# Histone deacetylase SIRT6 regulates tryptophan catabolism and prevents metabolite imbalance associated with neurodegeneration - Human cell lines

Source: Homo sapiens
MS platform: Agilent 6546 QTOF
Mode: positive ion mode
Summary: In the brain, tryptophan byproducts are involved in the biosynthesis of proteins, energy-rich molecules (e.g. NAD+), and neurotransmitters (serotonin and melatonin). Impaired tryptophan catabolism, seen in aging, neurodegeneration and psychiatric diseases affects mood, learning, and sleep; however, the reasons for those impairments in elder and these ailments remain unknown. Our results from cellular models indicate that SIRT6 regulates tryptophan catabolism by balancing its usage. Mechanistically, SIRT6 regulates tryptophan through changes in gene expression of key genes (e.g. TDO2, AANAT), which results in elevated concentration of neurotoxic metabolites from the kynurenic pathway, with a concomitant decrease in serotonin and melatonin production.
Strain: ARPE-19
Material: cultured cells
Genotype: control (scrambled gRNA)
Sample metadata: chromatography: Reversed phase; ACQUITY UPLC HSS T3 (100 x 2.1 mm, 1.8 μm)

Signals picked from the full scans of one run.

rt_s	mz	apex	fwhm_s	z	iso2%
149	285.082	1.9e4	4	-	-
149	373.005	1.6e4	5	-	-
151	207.024	1.0e5	6	-	-
151	148.004	5.5e4	70	-	-
151	145.049	5.1e4	15	-	-
151	184.037	4.9e4	5	-	-
151	163.060	4.0e4	6	-	-
151	229.006	2.8e4	5	-	-
151	103.039	2.8e4	8	-	-
151	85.028	2.5e4	8	-	-
151	354.127	2.3e4	5	-	-
151	286.964	2.3e4	5	-	-
151	172.133	2.2e4	5	-	-
151	169.986	2.0e4	53	-	-
151	209.092	1.9e4	5	-	-
151	527.955	1.9e4	59	-	-
151	251.106	1.6e4	5	-	-
152	96.922	7.8e4	53	-	-
152	86.060	7.1e4	5	-	-
152	548.089	5.3e4	14	2	-
152	225.121	3.7e4	6	-	-
152	128.071	3.7e4	6	-	-
152	537.098	3.1e4	20	2	-
152	245.149	2.8e4	8	-	-
152	559.080	2.4e4	15	2	-
152	298.114	1.9e4	5	-	-
152	322.106	1.6e4	5	-	-
152	220.064	1.4e4	8	-	-
153	240.120	7.1e4	6	-	-
153	187.058	1.8e4	5	-	-
153	376.171	1.8e4	6	-	-
154	228.978	1.3e5	6	-	-
154	149.021	9.2e4	6	-	-
154	308.918	8.8e4	6	-	-
154	180.102	6.0e4	6	-	-
154	266.933	5.2e4	5	-	-
154	127.039	4.9e4	13	-	-
154	157.084	3.9e4	5	-	-
154	206.996	3.4e4	5	-	-
154	310.915	3.4e4	5	-	-
